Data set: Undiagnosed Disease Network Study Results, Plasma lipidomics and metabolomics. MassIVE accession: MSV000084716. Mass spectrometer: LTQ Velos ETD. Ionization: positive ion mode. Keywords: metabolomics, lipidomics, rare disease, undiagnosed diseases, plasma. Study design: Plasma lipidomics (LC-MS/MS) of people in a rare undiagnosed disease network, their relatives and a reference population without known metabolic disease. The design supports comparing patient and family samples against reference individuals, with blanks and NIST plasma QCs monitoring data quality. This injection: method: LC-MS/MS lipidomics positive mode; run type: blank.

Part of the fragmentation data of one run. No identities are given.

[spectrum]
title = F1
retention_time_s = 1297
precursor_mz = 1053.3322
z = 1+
peak|mz|RA
1|561.283|7
2|623.268|10
3|691.726|7
4|757.082|9
5|791.549|6
6|831.080|6
7|835.241|9
8|891.180|19
9|921.601|6
10|939.457|8
11|965.073|100
12|968.491|9
13|973.695|7
14|993.261|19
15|1017.050|12
16|1018.229|11
17|1020.954|6
18|1035.854|45

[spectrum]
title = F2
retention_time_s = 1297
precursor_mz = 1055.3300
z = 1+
peak|mz|RA
1|304.734|16
2|569.387|14
3|617.549|33
4|725.496|18
5|825.688|21
6|832.110|16
7|893.129|31
8|899.712|14
9|965.385|19
10|966.977|100
11|967.767|20
12|994.638|26
13|995.518|13
14|997.188|23
15|1011.179|15
16|1019.662|13
17|1037.380|68
18|1038.187|13

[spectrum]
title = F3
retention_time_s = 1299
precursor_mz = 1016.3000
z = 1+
peak|mz|RA
1|355.178|7
2|357.080|9
3|429.165|13
4|430.178|27
5|431.188|27
6|432.210|16
7|433.140|6
8|447.199|9
9|503.211|10
10|504.281|14
11|505.268|21
12|506.245|13
13|507.413|16
14|852.716|7
15|966.515|41
16|967.375|100
17|981.456|33
18|998.544|11

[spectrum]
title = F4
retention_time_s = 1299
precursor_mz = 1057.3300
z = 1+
peak|mz|RA
1|399.236|25
2|432.037|24
3|566.352|29
4|608.508|23
5|611.176|33
6|720.526|24
7|725.479|32
8|786.074|28
9|881.560|28
10|927.800|42
11|940.828|25
12|969.224|26
13|976.467|24
14|997.741|100
15|998.738|32
16|1021.617|50
17|1039.195|63
18|1039.866|29

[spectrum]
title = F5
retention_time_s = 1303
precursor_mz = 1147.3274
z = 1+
peak|mz|RA
1|597.499|52
2|806.936|27
3|873.729|36
4|933.510|27
5|1058.986|46
6|1060.223|28
7|1065.279|45
8|1073.303|32
9|1086.012|25
10|1088.198|29
11|1089.861|32
12|1103.795|43
13|1109.684|44
14|1111.613|38
15|1112.463|29
16|1128.761|54
17|1129.969|100
18|1139.709|23

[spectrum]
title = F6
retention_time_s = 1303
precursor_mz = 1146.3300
peak|mz|RA
1|493.379|38
2|598.294|36
3|668.286|71
4|827.869|37
5|838.977|50
6|842.470|46
7|937.702|38
8|1016.663|44
9|1025.980|52
10|1026.755|45
11|1058.275|45
12|1059.032|73
13|1086.696|62
14|1088.388|48
15|1118.664|59
16|1128.064|100
17|1128.871|90
18|1130.499|39

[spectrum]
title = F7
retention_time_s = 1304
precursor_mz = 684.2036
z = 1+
peak|mz|RA
1|147.066|8
2|149.045|28
3|207.033|8
4|221.085|46
5|223.064|7
6|225.043|28
7|239.095|15
8|267.000|9
9|281.052|18
10|285.010|18
11|299.062|13
12|341.019|100
13|355.071|69
14|359.029|77
15|400.985|17
16|418.996|6
17|429.089|41
18|475.004|8

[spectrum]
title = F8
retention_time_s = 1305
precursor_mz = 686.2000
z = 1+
peak|mz|RA
1|149.045|58
2|221.085|71
3|225.043|43
4|239.095|22
5|281.051|24
6|285.010|25
7|341.018|100
8|342.019|58
9|343.016|96
10|355.071|64
11|356.071|41
12|357.068|68
13|359.029|79
14|360.029|46
15|361.027|79
16|429.089|28
17|430.090|22
18|431.088|52

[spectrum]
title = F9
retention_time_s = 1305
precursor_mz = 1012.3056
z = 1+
peak|mz|RA
1|266.823|7
2|300.215|8
3|355.107|28
4|371.128|11
5|429.265|25
6|430.184|15
7|446.182|11
8|503.219|29
9|504.085|10
10|651.094|9
11|867.852|9
12|953.819|7
13|963.341|18
14|964.300|100
15|977.756|11
16|978.385|15
17|995.569|20
18|996.944|14

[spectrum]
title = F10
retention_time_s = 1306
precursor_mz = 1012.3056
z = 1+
peak|mz|RA
1|355.132|53
2|371.138|28
3|429.088|74
4|445.222|26
5|503.140|54
6|724.933|32
7|927.494|13
8|947.275|13
9|951.827|12
10|954.214|20
11|961.932|21
12|963.211|100
13|968.132|14
14|976.729|12
15|977.489|28
16|994.190|25
17|994.851|35
18|996.108|29

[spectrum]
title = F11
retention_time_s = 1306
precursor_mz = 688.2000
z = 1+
peak|mz|RA
1|149.045|42
2|221.085|49
3|223.081|36
4|341.018|41
5|342.018|36
6|343.016|100
7|344.016|42
8|345.014|38
9|356.071|30
10|357.068|66
11|358.068|31
12|359.037|31
13|359.055|30
14|360.029|33
15|361.027|84
16|362.027|34
17|431.088|42
18|433.085|31

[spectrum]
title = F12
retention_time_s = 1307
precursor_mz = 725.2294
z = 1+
peak|mz|RA
1|253.095|58
2|293.160|37
3|311.370|47
4|451.331|45
5|510.218|34
6|535.257|31
7|537.535|35
8|593.534|31
9|595.474|100
10|623.536|35
11|649.161|34
12|665.612|48
13|666.566|44
14|667.527|45
15|706.758|35
16|707.535|63
17|708.596|60
18|713.982|40

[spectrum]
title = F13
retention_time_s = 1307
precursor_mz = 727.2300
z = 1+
peak|mz|RA
1|293.119|18
2|367.163|22
3|390.291|19
4|399.258|22
5|423.362|18
6|481.320|24
7|483.250|32
8|519.306|21
9|552.537|20
10|564.195|22
11|597.399|29
12|610.758|23
13|639.323|43
14|653.354|20
15|667.355|47
16|669.549|30
17|709.531|100
18|710.570|24

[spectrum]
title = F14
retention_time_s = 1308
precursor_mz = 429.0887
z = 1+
peak|mz|RA
1|341.019|100
2|341.675|3
3|358.989|14

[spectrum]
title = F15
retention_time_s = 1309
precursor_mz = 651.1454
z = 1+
peak|mz|RA
1|221.058|100
2|239.197|31
3|281.054|18
4|295.099|21
5|355.180|93
6|407.418|18
7|423.389|17
8|429.148|81
9|489.156|95
10|505.240|32
11|521.411|30
12|563.250|37
13|591.424|35
14|593.256|38
15|594.431|23
16|608.846|17
17|632.957|32
18|633.634|55

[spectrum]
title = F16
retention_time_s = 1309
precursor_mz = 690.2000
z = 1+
peak|mz|RA
1|149.045|38
2|151.042|41
3|221.084|35
4|223.081|49
5|225.044|29
6|227.039|32
7|343.016|96
8|344.016|76
9|345.014|100
10|346.014|38
11|357.069|54
12|358.069|60
13|359.065|73
14|360.060|29
15|361.027|81
16|362.027|55
17|363.024|76
18|433.086|53

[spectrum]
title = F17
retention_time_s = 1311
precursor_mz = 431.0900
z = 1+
peak|mz|RA
1|147.066|9
2|149.045|36
3|150.044|4
4|151.042|10
5|167.055|4
6|225.043|3
7|227.040|4
8|311.295|13
9|312.298|2
10|326.985|7
11|341.018|18
12|342.018|19
13|343.016|100
14|344.994|2
15|359.028|14
16|360.030|14
17|361.026|83
18|431.088|10

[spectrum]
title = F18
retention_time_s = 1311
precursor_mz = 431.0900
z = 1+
peak|mz|RA
1|311.309|5
2|341.049|18
3|342.055|19
4|343.050|100
5|359.987|3
6|361.001|11
7|413.290|2

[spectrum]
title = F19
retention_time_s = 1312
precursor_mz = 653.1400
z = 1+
peak|mz|RA
1|221.166|30
2|294.984|20
3|309.291|19
4|355.036|20
5|357.226|17
6|409.198|17
7|425.269|23
8|491.058|33
9|515.474|21
10|523.447|29
11|565.255|18
12|593.532|42
13|595.277|17
14|609.626|19
15|623.610|25
16|634.883|48
17|635.619|100
18|636.588|56

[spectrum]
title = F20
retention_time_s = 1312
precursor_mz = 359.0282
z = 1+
peak|mz|RA
1|135.173|9
2|175.034|10
3|213.206|20
4|241.199|9
5|259.052|9
6|269.093|24
7|271.089|36
8|282.938|13
9|285.096|12
10|287.062|9
11|289.130|10
12|299.292|33
13|313.308|9
14|315.283|12
15|317.314|16
16|340.294|23
17|341.269|100
18|342.269|25

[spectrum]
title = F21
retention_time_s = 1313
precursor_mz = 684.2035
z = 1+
peak|mz|RA
1|147.066|8
2|149.045|30
3|207.033|9
4|221.085|47
5|223.064|6
6|225.043|27
7|239.095|14
8|267.000|8
9|281.052|20
10|285.010|18
11|299.062|14
12|341.018|100
13|355.071|68
14|359.029|79
15|400.985|17
16|418.997|5
17|429.089|42
18|475.003|8

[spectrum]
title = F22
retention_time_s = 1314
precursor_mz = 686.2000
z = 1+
peak|mz|RA
1|149.045|54
2|221.085|69
3|223.080|24
4|225.043|43
5|239.095|22
6|281.051|22
7|285.010|22
8|341.018|85
9|342.018|53
10|343.016|100
11|355.071|60
12|356.071|32
13|357.068|78
14|359.029|74
15|360.029|36
16|361.027|85
17|429.088|26
18|431.088|63

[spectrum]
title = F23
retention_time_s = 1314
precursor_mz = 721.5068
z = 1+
peak|mz|RA
1|283.277|4
2|451.253|3
3|461.312|3
4|547.275|3
5|549.357|3
6|574.706|3
7|591.336|8
8|633.551|5
9|647.378|4
10|661.422|15
11|663.454|5
12|675.354|3
13|685.528|4
14|694.683|6
15|702.801|4
16|703.547|17
17|704.527|8
18|721.516|100

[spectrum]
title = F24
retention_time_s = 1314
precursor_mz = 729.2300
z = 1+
peak|mz|RA
1|123.161|100
2|143.852|88
3|214.947|76
4|309.150|80
5|316.188|92
6|341.876|85
7|391.161|97
8|463.490|79
9|604.064|85

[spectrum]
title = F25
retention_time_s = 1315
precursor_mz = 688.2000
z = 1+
peak|mz|RA
1|149.045|36
2|221.085|47
3|223.082|37
4|225.044|32
5|227.041|29
6|341.020|33
7|342.019|38
8|343.016|100
9|344.016|47
10|345.014|43
11|357.068|66
12|359.060|30
13|360.029|28
14|361.027|78
15|362.028|39
16|363.025|32
17|431.087|31
18|433.086|32

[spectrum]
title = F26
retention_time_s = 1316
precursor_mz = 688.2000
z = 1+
peak|mz|RA
1|223.166|3
2|297.073|3
3|342.006|3
4|343.017|15
5|345.022|3
6|355.159|7
7|356.127|9
8|357.123|18
9|358.142|8
10|359.084|7
11|429.098|16
12|430.148|24
13|431.059|100
14|432.075|48
15|433.090|80
16|449.143|3
17|655.171|3
18|671.230|5

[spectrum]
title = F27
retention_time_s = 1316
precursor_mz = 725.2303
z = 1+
peak|mz|RA
1|407.399|17
2|451.312|18
3|453.270|20
4|469.341|18
5|478.674|17
6|495.439|25
7|518.536|21
8|563.153|39
9|579.368|16
10|595.422|41
11|637.340|58
12|664.660|26
13|665.625|65
14|667.535|23
15|679.490|19
16|707.124|100
17|707.901|63
18|708.835|23

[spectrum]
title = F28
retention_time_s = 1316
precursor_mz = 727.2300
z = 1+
peak|mz|RA
1|336.179|10
2|341.117|10
3|409.177|18
4|411.358|25
5|453.419|17
6|483.257|22
7|495.239|11
8|499.247|22
9|538.276|11
10|551.274|12
11|563.227|17
12|565.250|12
13|597.417|35
14|639.389|15
15|667.661|22
16|697.244|12
17|708.750|27
18|709.670|100

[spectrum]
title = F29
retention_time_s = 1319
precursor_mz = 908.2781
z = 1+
peak|mz|RA
1|147.066|6
2|149.045|25
3|221.086|9
4|223.064|19
5|225.043|9
6|266.998|17
7|268.073|6
8|281.051|39
9|283.264|16
10|285.010|46
11|299.063|27
12|341.018|44
13|355.071|100
14|359.029|34
15|400.983|7
16|429.095|6
17|597.931|7
18|731.917|19

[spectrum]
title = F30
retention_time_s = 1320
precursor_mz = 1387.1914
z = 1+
peak|mz|RA
1|1161.235|8
2|1175.276|11
3|1191.351|6
4|1234.969|18
5|1248.480|13
6|1249.243|54
7|1262.332|12
8|1263.253|65
9|1264.675|9
10|1265.356|23
11|1280.546|6
12|1281.333|13
13|1322.409|6
14|1323.224|24
15|1337.124|100
16|1339.379|6
17|1352.541|10
18|1353.351|44
